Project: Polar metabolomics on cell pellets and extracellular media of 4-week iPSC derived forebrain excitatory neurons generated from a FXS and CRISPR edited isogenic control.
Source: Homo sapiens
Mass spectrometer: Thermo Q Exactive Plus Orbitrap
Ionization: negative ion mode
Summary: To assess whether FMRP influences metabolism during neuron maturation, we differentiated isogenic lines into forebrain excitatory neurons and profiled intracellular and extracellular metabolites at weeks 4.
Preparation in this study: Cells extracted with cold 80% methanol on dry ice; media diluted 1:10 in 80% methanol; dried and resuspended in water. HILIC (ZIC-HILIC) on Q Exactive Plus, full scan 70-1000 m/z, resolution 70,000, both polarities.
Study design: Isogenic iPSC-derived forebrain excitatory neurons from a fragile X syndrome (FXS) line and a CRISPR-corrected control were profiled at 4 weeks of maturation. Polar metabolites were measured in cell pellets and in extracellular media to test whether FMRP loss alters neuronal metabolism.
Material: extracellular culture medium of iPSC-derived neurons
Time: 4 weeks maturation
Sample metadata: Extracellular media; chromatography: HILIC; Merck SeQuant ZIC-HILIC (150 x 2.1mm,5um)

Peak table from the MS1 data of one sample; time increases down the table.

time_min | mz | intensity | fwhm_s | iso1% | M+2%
0.56 | 143.082 | 1.3e5 | 7 | - | -
0.56 | 211.082 | 1.3e5 | 12 | - | -
0.56 | 147.043 | 1.2e5 | 9 | - | -
0.56 | 213.097 | 1.1e5 | 6 | - | -
0.56 | 103.015 | 1.1e5 | 14 | - | -
0.59 | 109.003 | 4.7e5 | 32 | - | -
0.59 | 106.036 | 3.2e5 | 9 | - | -
0.59 | 80.000 | 2.4e5 | 6 | - | -
0.59 | 203.076 | 1.8e5 | 14 | - | -
0.59 | 146.024 | 1.5e5 | 36 | - | -
0.59 | 219.052 | 1.4e5 | 14 | - | -
0.59 | 126.055 | 1.2e5 | 13 | - | -
0.59 | 83.000 | 1.1e5 | 6 | - | -
0.59 | 83.043 | 9.6e4 | 9 | - | -
0.59 | 246.064 | 9.2e4 | 6 | - | -
0.59 | 240.109 | 8.9e4 | 7 | - | -
0.61 | 106.016 | 2.0e5 | 32 | - | -
0.61 | 112.014 | 1.6e5 | 22 | - | -
0.61 | 223.083 | 1.1e5 | 4 | - | -
0.66 | 148.070 | 2.4e5 | 16 | - | -
0.66 | 93.028 | 2.3e5 | 33 | - | -
0.66 | 167.045 | 1.7e5 | 32 | - | -
0.66 | 103.039 | 1.5e5 | 7 | - | -
0.66 | 133.015 | 1.5e5 | 7 | - | -
0.66 | 91.039 | 1.3e5 | 9 | - | -
0.66 | 113.023 | 1.2e5 | 36 | - | -
0.66 | 261.111 | 1.2e5 | 9 | - | -
0.66 | 192.052 | 1.2e5 | 7 | - | -
0.66 | 162.041 | 1.2e5 | 10 | - | -
0.66 | 267.112 | 8.4e4 | 4 | - | -
0.68 | 215.057 | 2.5e5 | 35 | - | -
0.68 | 192.041 | 1.8e5 | 30 | - | -
0.68 | 156.041 | 1.6e5 | 16 | - | -
0.68 | 185.070 | 1.6e5 | 13 | - | -
0.68 | 165.066 | 1.4e5 | 17 | - | -
0.68 | 82.048 | 1.2e5 | 13 | - | -
0.68 | 260.079 | 1.1e5 | 16 | - | -
0.68 | 300.122 | 1.0e5 | 4 | - | -
0.71 | 228.100 | 1.2e5 | 10 | - | -
0.73 | 145.059 | 1.9e5 | 27 | - | -
0.73 | 157.086 | 1.3e5 | 87 | - | -
0.73 | 236.079 | 1.1e5 | 7 | - | -
0.73 | 229.092 | 8.9e4 | 4 | - | -
0.73 | 225.078 | 8.8e4 | 4 | - | -
0.73 | 287.090 | 8.8e4 | 4 | - | -
0.76 | 106.036 | 2.9e5 | 12 | - | -
0.76 | 190.081 | 1.7e5 | 10 | - | -
0.76 | 126.066 | 1.7e5 | 26 | - | -
0.76 | 147.075 | 1.5e5 | 26 | - | -
0.76 | 153.041 | 1.4e5 | 12 | - | -
0.76 | 147.038 | 1.2e5 | 9 | - | -
0.76 | 323.138 | 1.1e5 | 4 | - | -
0.76 | 150.049 | 1.0e5 | 6 | - | -
0.76 | 268.132 | 1.0e5 | 6 | - | -
0.76 | 248.115 | 9.8e4 | 4 | - | -
0.78 | 101.982 | 2.6e5 | 19 | - | -
0.78 | 72.008 | 2.5e5 | 46 | - | -
0.78 | 174.030 | 1.9e5 | 33 | - | -
0.78 | 110.071 | 1.8e5 | 9 | - | -
0.78 | 198.042 | 1.7e5 | 22 | - | -
0.78 | 137.058 | 1.7e5 | 32 | - | -
0.78 | 173.065 | 1.7e5 | 9 | - | -
0.78 | 106.029 | 1.6e5 | 10 | - | -
0.78 | 163.025 | 1.6e5 | 26 | - | -
0.78 | 188.065 | 1.5e5 | 7 | - | -
0.78 | 130.050 | 1.4e5 | 30 | - | -
0.78 | 143.082 | 1.2e5 | 10 | - | -
0.78 | 135.044 | 1.1e5 | 13 | - | -
0.80 | 171.102 | 1.6e5 | 96 | - | -
0.80 | 144.043 | 1.6e5 | 16 | - | -
0.80 | 217.109 | 1.5e5 | 9 | - | -
0.80 | 219.052 | 1.4e5 | 9 | - | -
0.80 | 122.043 | 1.2e5 | 7 | - | -
0.80 | 109.051 | 1.1e5 | 13 | - | -
0.80 | 223.083 | 1.1e5 | 7 | - | -
0.80 | 311.138 | 1.0e5 | 4 | - | -
0.80 | 243.064 | 1.0e5 | 4 | - | -
0.83 | 141.020 | 2.2e5 | 30 | - | -
0.83 | 148.014 | 1.6e5 | 20 | - | -
0.83 | 174.086 | 1.4e5 | 14 | - | -
0.83 | 178.081 | 1.3e5 | 12 | - | -
0.85 | 84.044 | 2.3e5 | 48 | - | -
0.85 | 188.046 | 2.0e5 | 17 | - | -
0.85 | 126.066 | 1.8e5 | 6 | - | -
0.85 | 195.052 | 1.4e5 | 13 | - | -
0.85 | 82.048 | 1.4e5 | 7 | - | -
0.85 | 142.061 | 1.4e5 | 9 | - | -
0.85 | 101.034 | 1.4e5 | 7 | - | -
0.85 | 154.025 | 1.3e5 | 4 | - | -
0.85 | 93.019 | 1.3e5 | 7 | - | -
0.85 | 102.055 | 1.2e5 | 76 | - | -
0.85 | 133.015 | 1.2e5 | 9 | - | -
0.85 | 233.116 | 9.7e4 | 4 | - | -
0.85 | 234.063 | 9.5e4 | 4 | - | -
0.85 | 156.066 | 8.9e4 | 28 | - | -
0.85 | 245.105 | 8.6e4 | 6 | - | -
0.85 | 231.064 | 8.4e4 | 4 | - | -
0.88 | 143.070 | 1.5e5 | 28 | - | -
0.88 | 212.075 | 1.1e5 | 80 | - | -
0.88 | 242.116 | 1.1e5 | 4 | - | -
